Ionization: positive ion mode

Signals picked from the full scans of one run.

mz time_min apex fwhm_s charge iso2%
831.469 12.82 4.1e1 4 - -
512.229 12.82 4.1e1 23 - -
516.334 12.82 4.1e1 6 - -
675.287 12.82 3.4e1 3 - -
757.455 12.83 9.0e1 6 - -
743.462 12.83 6.7e1 15 - -
687.273 12.83 6.5e1 25 - -
600.424 12.83 5.5e1 28 - -
641.443 12.83 4.5e1 6 - -
416.687 12.83 3.4e1 10 - -
759.463 12.84 1.3e2 23 1 -
599.419 12.84 8.1e1 27 - -
615.410 12.84 6.6e1 10 - -
145.958 12.84 6.1e1 4 - -
872.522 12.84 3.9e1 10 - -
598.410 12.84 6.4e1 10 - -
425.189 12.84 6.2e1 8 2 -
140.997 12.84 6.0e1 4 - -
633.417 12.84 4.3e1 6 - -
867.421 12.84 4.1e1 4 - -
747.389 12.84 3.8e1 9 - -
759.468 12.85 1.2e2 12 1 -
741.458 12.85 8.7e1 6 - -
478.198 12.85 6.0e1 6 - -
631.415 12.85 3.7e1 5 - -
297.074 12.85 3.3e1 10 - -
832.437 12.85 3.3e1 9 - -
731.402 12.86 7.3e1 3 - -
478.205 12.86 6.3e1 12 2 -
511.337 12.86 4.1e1 4 - -
617.421 12.87 5.3e1 10 - -
616.424 12.87 4.8e1 5 - -
101.968 12.87 4.5e1 6 - -
615.414 12.88 6.7e1 28 - -
641.431 12.88 6.2e1 5 - -
140.993 12.89 8.0e1 4 - -
543.365 12.89 6.6e1 19 - -
520.229 12.89 5.6e1 7 - -
426.191 12.89 4.2e1 25 - -
557.381 12.90 6.3e1 23 - -
623.427 12.90 3.5e1 6 - -
849.426 12.90 5.8e1 6 1 -
631.407 12.90 3.9e1 7 - -
731.395 12.91 7.4e1 9 1 -
616.414 12.91 6.0e1 48 - -
705.276 12.91 5.1e1 6 - -
776.457 12.91 4.8e1 3 - -
409.188 12.91 4.0e1 16 - -
663.394 12.91 3.9e1 4 - -
600.411 12.91 3.9e1 3 1 -
877.475 12.91 3.8e1 15 - -
140.952 12.91 3.8e1 11 - -
803.492 12.92 4.4e1 3 - -
182.962 12.93 1.1e2 121 - -
547.371 12.93 6.1e1 12 1 -
408.188 12.93 5.4e1 12 - -
614.413 12.93 5.3e1 4 - -
245.880 12.93 5.3e1 4 - -
521.238 12.93 3.3e1 3 - -
507.328 12.94 3.8e1 5 - -
545.349 12.94 3.4e1 3 - -
575.392 12.94 3.4e1 11 - -
546.401 12.94 3.4e1 4 - -
503.342 12.95 4.8e1 6 - -
531.345 12.95 4.0e1 5 - -
425.187 12.95 6.2e1 6 - -
637.269 12.95 5.4e1 13 - -
810.512 12.95 4.2e1 8 - -
753.301 12.95 4.0e1 8 - -
758.450 12.96 5.8e1 3 - -
689.290 12.97 7.0e1 3 - -
461.323 12.97 5.6e1 9 1 -
543.358 12.97 3.9e1 4 - -
515.334 12.98 9.8e1 16 1 -
815.450 12.98 7.4e1 7 1 -
623.287 12.98 7.0e1 5 - -
284.911 12.98 3.8e1 13 - -
410.271 12.98 3.7e1 10 - -
834.467 12.99 6.7e1 13 - -
140.996 12.99 6.7e1 7 - -
461.327 12.99 5.5e1 10 - -
690.285 12.99 3.3e1 6 - -
685.270 13.00 3.6e1 8 - -
391.275 13.00 3.4e1 7 - -
757.448 13.01 1.1e2 18 - -
133.976 13.01 3.3e1 4 - -
383.666 13.01 3.3e1 7 - -
517.353 13.01 6.8e1 12 - -
416.187 13.01 6.3e1 23 - -
499.345 13.01 5.6e1 4 - -
407.258 13.01 4.1e1 6 - -
703.280 13.02 4.0e1 7 - -
600.412 13.02 3.7e1 6 - -
546.391 13.02 3.6e1 25 - -
835.465 13.02 3.4e1 6 - -
223.989 13.03 4.5e1 9 - -
590.417 13.03 3.7e1 3 - -
743.476 13.05 5.7e1 5 - -
503.333 13.05 4.1e1 4 - -
463.301 13.05 3.5e1 6 - -
815.449 13.06 6.3e1 8 - -
691.285 13.06 4.3e1 5 - -
623.422 13.06 3.5e1 11 - -
499.341 13.06 5.8e1 6 - -
408.183 13.06 5.2e1 6 - -
614.403 13.06 4.1e1 3 - -
705.271 13.06 3.9e1 5 - -
633.420 13.06 3.5e1 3 - -
707.287 13.06 3.4e1 4 - -
581.420 13.07 5.0e1 9 - -
113.015 13.07 3.7e1 14 - -
642.305 13.07 3.5e1 6 - -
416.183 13.08 6.1e1 4 - -
424.198 13.09 4.4e1 9 - -
596.398 13.09 3.9e1 15 - -
622.281 13.09 3.6e1 5 - -
531.369 13.09 3.3e1 4 - -
775.460 13.10 9.9e1 16 - -
849.437 13.10 6.0e1 4 - -
653.277 13.10 3.9e1 4 - -
830.524 13.10 3.9e1 10 - -
856.531 13.10 3.5e1 10 - -
409.275 13.11 7.6e1 3 - -
517.350 13.11 6.1e1 6 - -
789.485 13.11 4.9e1 11 1 -
776.452 13.11 4.5e1 8 - -
678.404 13.11 4.5e1 3 - -
376.152 13.11 4.3e1 12 2 -
515.336 13.12 1.3e2 14 - -
829.502 13.12 8.5e1 8 - -
629.435 13.12 8.3e1 17 - -
595.394 13.12 8.3e1 32 - -
842.525 13.12 7.9e1 15 - -
425.194 13.12 7.0e1 8 - -
598.413 13.12 6.9e1 10 - -
661.402 13.12 4.9e1 8 - -
881.420 13.12 3.7e1 7 - -
613.411 13.12 1.1e2 9 - -
689.291 13.12 8.9e1 4 - -
433.197 13.12 5.3e1 16 2 -
631.419 13.12 5.1e1 8 - -
497.326 13.12 3.6e1 3 - -
847.484 13.13 1.0e2 12 1 -
831.476 13.13 5.6e1 7 - -
672.283 13.13 4.8e1 3 - -
483.256 13.13 3.6e1 7 - -
381.155 13.13 3.3e1 17 - -
547.365 13.14 8.8e1 9 - -
630.440 13.14 4.1e1 17 - -
516.347 13.15 4.8e1 7 - -
354.271 13.15 3.8e1 6 - -
590.416 13.15 3.7e1 5 - -
599.410 13.16 5.1e1 7 - -
442.217 13.17 4.3e1 7 - -
848.493 13.17 4.6e1 16 - -
142.988 13.17 3.3e1 16 - -
689.278 13.18 9.2e1 12 - -
707.287 13.18 3.7e1 7 - -
674.289 13.19 7.2e1 5 - -
140.995 13.19 6.6e1 4 - -
641.443 13.19 3.6e1 6 - -
432.699 13.20 4.2e1 22 - -
705.273 13.21 6.3e1 4 1 -
243.884 13.22 1.3e2 96 - -
441.216 13.22 7.7e1 24 2 -
284.911 13.22 4.4e1 25 - -
686.265 13.22 3.7e1 4 - -
623.283 13.23 6.7e1 14 - -
754.293 13.23 4.1e1 3 - -
677.382 13.23 3.3e1 5 - -
641.291 13.23 1.3e2 40 1 16
354.276 13.23 3.6e1 4 - -
502.371 13.23 3.6e1 4 - -
599.420 13.23 3.5e1 4 - -
688.268 13.24 4.2e1 5 - -
691.282 13.25 5.2e1 6 - -
393.275 13.25 5.0e1 4 - -
659.286 13.25 4.5e1 6 - -
712.304 13.25 3.9e1 7 - -
758.452 13.25 3.5e1 3 - -
354.267 13.25 3.4e1 5 - -
621.269 13.26 1.2e2 25 1 -
515.332 13.26 6.9e1 11 1 -
654.273 13.26 6.5e1 9 - -
641.443 13.26 3.5e1 5 1 -
627.442 13.27 7.9e1 13 - -
753.282 13.27 6.9e1 10 - -
391.279 13.27 3.7e1 5 - -
645.431 13.27 3.5e1 8 - -
667.283 13.27 3.4e1 7 - -
674.284 13.28 9.1e1 7 - -
719.278 13.28 4.5e1 7 - -
383.161 13.28 3.3e1 3 - -
375.268 13.28 3.4e1 8 - -
140.990 13.31 8.6e1 10 - -
675.281 13.31 5.3e1 5 - -
669.275 13.31 5.3e1 11 - -
691.296 13.31 5.0e1 4 - -
393.278 13.31 4.7e1 6 - -
529.357 13.32 5.8e1 8 - -
